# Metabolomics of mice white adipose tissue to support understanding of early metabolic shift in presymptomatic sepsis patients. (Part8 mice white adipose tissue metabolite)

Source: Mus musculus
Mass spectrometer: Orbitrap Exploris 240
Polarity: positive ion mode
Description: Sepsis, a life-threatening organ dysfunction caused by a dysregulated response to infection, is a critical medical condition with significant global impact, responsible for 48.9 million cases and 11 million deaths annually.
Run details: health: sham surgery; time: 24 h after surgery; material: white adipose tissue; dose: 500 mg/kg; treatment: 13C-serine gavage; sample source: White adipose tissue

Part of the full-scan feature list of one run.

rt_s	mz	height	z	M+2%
2	132.958	9.7e5	-	-
5	150.969	9.9e5	-	-
6	73.065	3.0e6	-	-
7	132.958	2.0e6	1	-
24	118.086	8.7e5	-	-
30	118.086	8.6e5	-	-
36	118.086	8.6e5	-	-
54	117.959	1.6e6	-	-
55	203.223	2.2e7	1	1
55	129.139	2.5e6	1	-
55	118.086	8.2e5	-	-
57	146.165	1.3e7	1	-
57	72.081	1.0e6	-	-
57	118.086	8.3e5	-	-
61	130.965	1.0e6	-	-
62	84.960	4.0e6	1	1
64	112.087	2.0e7	1	-
64	95.060	2.6e6	1	-
64	113.090	1.1e6	-	-
65	226.951	7.4e6	-	-
65	242.925	6.6e6	-	-
65	90.977	5.8e6	-	-
65	158.964	4.4e6	-	-
65	164.930	2.7e6	-	-
65	122.925	2.7e6	-	-
65	258.899	2.4e6	-	-
65	106.951	1.9e6	-	-
65	446.888	1.6e6	-	-
66	180.904	2.1e6	-	-
66	142.948	9.0e5	-	-
66	80.948	1.7e6	-	-
66	96.922	1.1e6	-	-
67	203.052	2.4e7	-	-
67	219.026	6.1e6	-	-
67	198.097	3.7e6	1	-
67	383.116	3.5e6	-	-
67	147.113	1.1e6	-	-
68	170.092	2.6e6	1	-
68	169.986	1.7e6	-	-
68	309.166	1.0e6	1	-
68	126.022	2.9e7	1	5
68	156.077	1.6e7	1	-
68	110.071	3.9e6	1	-
68	189.160	3.3e6	1	-
68	148.004	2.8e6	1	-
68	206.055	1.8e6	1	-
68	251.037	1.5e6	-	-
68	308.938	1.4e6	-	-
68	113.000	1.1e6	-	-
68	86.096	1.0e6	-	-
68	310.935	9.1e5	-	-
68	134.045	8.8e5	-	-
68	118.086	8.2e5	-	-
68	108.011	8.1e5	-	-
69	184.073	1.5e8	1	1
69	126.103	3.9e6	1	-
70	110.027	1.4e6	1	4
70	175.144	1.2e6	1	-
71	147.076	1.8e7	1	-
71	130.050	1.1e7	1	-
72	120.066	1.4e6	1	-
72	120.102	5.6e6	1	-
73	258.110	1.1e8	1	1
73	175.119	8.8e6	1	-
73	284.106	3.4e6	1	-
73	280.092	2.7e6	1	-
73	117.959	1.5e6	-	-
73	170.092	1.2e6	1	-
73	283.110	8.4e5	-	-
74	157.170	3.7e6	1	-
74	148.060	2.4e6	1	-
74	153.092	8.8e5	-	-
75	203.053	1.9e6	1	-
75	83.022	1.2e6	-	-
76	210.968	1.0e6	-	-
77	104.107	1.6e8	1	-
77	118.086	3.1e7	1	-
80	198.089	5.5e6	1	1
81	246.181	3.7e6	1	-
82	115.037	1.8e6	-	-
82	192.980	1.2e6	-	-
83	193.151	9.0e5	-	-
84	171.169	4.6e8	1	-
84	103.039	5.8e6	1	-
84	170.163	5.6e6	-	-
84	69.137	1.8e6	-	-
84	69.045	1.5e6	-	-
84	172.167	1.3e6	-	-
84	202.078	1.3e6	-	-
84	341.331	1.2e6	-	-
84	332.274	1.0e6	-	-
84	111.148	8.9e5	-	-
84	162.112	1.9e8	1	1
84	102.091	9.4e5	-	-
84	85.028	8.8e5	-	-
86	76.076	5.3e6	-	-
88	70.065	3.8e6	1	-
88	116.071	2.6e7	1	-
89	137.071	5.0e6	1	-
91	138.055	6.2e6	1	-
92	111.055	1.6e6	-	-
93	132.077	8.6e7	1	1
93	114.066	2.6e7	1	-
93	118.086	4.1e6	1	-
93	133.080	4.0e6	1	-
93	90.055	3.3e6	1	-
93	263.146	1.8e6	-	-
93	144.102	1.6e6	-	-
93	427.095	1.6e6	1	-
93	133.074	8.5e5	1	-
95	210.061	1.3e6	1	-
97	230.096	4.1e6	1	5
103	117.959	1.6e6	-	-
105	74.096	1.6e6	1	-
106	203.150	2.5e6	1	-
109	80.049	5.6e7	1	-
110	118.086	3.6e6	1	-
110	72.081	3.2e6	1	-
112	265.112	1.6e6	1	-
113	198.209	7.4e6	2	-
113	81.053	2.2e6	-	-
113	222.112	1.1e6	1	5
115	224.128	8.9e6	1	1
116	162.076	1.5e6	1	-
128	117.959	1.5e6	-	-
128	118.086	9.2e5	-	-
129	160.133	2.2e7	1	-
129	101.060	9.1e5	1	-
131	118.086	9.2e5	-	-
140	150.058	1.4e6	1	5
146	117.959	1.7e6	-	-
147	118.086	9.5e5	-	-
148	204.123	4.2e7	1	1
149	118.086	9.3e5	-	-
155	118.086	9.0e5	-	-
170	146.092	1.4e6	1	-
199	112.051	3.5e6	1	-
200	244.093	2.0e6	1	1
206	118.086	8.9e5	-	-
216	89.964	8.2e5	-	-
227	118.086	8.7e5	-	-
229	132.102	8.1e5	1	-
231	116.107	3.1e6	1	-
237	118.086	9.9e5	-	-
242	142.165	1.8e7	1	1
242	96.159	9.2e6	1	-
242	141.158	2.5e6	-	-
242	95.153	1.4e6	1	2
247	118.086	1.2e6	-	-
252	132.102	2.4e6	1	-
252	117.959	1.5e6	-	-
254	222.112	3.6e6	1	-
256	143.118	1.6e6	1	-
256	118.086	1.1e6	-	-
256	126.091	8.1e5	-	-
257	137.046	4.2e7	1	-
257	273.084	1.7e6	1	-
257	159.028	2.9e6	1	-
258	224.128	2.2e7	1	1
258	248.149	2.8e6	1	-
258	80.049	2.8e6	1	-
263	262.129	8.7e5	1	-
264	112.051	1.2e6	-	-
264	118.086	1.0e6	-	-
265	182.081	2.4e6	1	-
265	165.055	1.1e6	1	-
267	158.154	2.5e6	1	-
268	202.119	1.1e6	1	-
271	202.180	5.4e7	1	-
271	307.083	2.5e6	2	-
271	613.159	1.1e6	1	27
272	282.119	2.8e6	1	-
272	261.144	1.5e6	-	-
273	248.149	2.3e6	1	-
274	153.041	2.8e6	1	-
275	118.086	1.0e6	-	-
277	171.149	1.9e7	1	-
277	113.035	7.4e6	1	1
277	267.059	5.8e6	1	-
277	245.077	2.2e6	1	-
282	118.086	1.1e6	-	-
284	123.055	7.6e7	1	-
284	307.025	1.1e6	1	43
284	185.165	5.4e6	1	-
286	194.118	8.7e6	1	1
286	271.140	2.6e6	1	-
286	267.134	9.6e6	1	-
287	218.139	6.2e6	1	1
287	219.712	2.3e6	2	-
288	166.072	1.6e6	1	-
288	339.059	1.4e6	-	-
291	276.144	8.3e5	-	-
293	252.159	9.8e5	1	-
294	196.097	2.2e6	1	-
296	132.958	9.0e5	-	-
296	153.066	3.5e6	1	-
296	154.050	1.3e6	-	-
296	175.048	8.5e5	-	-
303	117.959	1.1e6	-	-
303	132.958	1.0e6	1	-
